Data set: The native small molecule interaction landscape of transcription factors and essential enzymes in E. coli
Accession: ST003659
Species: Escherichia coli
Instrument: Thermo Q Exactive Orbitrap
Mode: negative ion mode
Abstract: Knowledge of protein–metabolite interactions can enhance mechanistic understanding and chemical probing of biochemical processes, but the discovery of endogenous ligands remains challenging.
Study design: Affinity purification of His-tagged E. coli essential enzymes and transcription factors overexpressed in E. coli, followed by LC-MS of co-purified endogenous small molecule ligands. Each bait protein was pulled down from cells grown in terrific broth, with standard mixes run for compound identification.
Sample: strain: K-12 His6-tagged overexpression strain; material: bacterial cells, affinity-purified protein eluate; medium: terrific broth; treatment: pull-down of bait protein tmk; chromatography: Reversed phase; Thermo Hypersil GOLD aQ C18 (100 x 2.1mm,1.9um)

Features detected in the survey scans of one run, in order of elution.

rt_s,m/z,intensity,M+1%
31,493.806,8.3e3,-
32,1281.970,9.6e3,-
32,257.175,8.9e3,-
32,297.170,8.8e3,-
33,130.094,1.1e4,-
33,240.877,9.8e3,-
33,119.052,9.6e3,-
34,311.295,1.1e4,-
34,171.977,1.1e4,-
34,265.144,1.0e4,-
36,426.774,1.2e4,-
36,166.983,8.9e3,-
37,274.887,1.5e4,-
37,277.144,1.1e4,-
37,244.985,1.1e4,-
37,168.102,1.1e4,-
38,352.857,1.5e4,-
38,194.833,1.5e4,-
38,197.909,1.1e4,-
38,120.080,1.1e4,-
40,198.076,1.1e4,-
41,231.175,1.2e4,-
41,135.080,1.1e4,-
41,1481.955,9.7e3,-
42,107.049,1.1e4,-
42,181.122,9.3e3,-
43,141.029,1.1e4,-
45,186.084,1.3e4,-
45,285.270,1.1e4,-
45,180.066,1.0e4,-
45,179.107,1.0e4,-
45,116.078,8.1e3,-
46,149.096,1.1e4,-
46,202.952,9.8e3,-
47,236.173,1.1e4,-
47,134.060,1.1e4,-
47,119.049,1.1e4,-
47,170.118,9.8e3,-
49,216.853,8.1e4,-
49,123.055,1.4e4,-
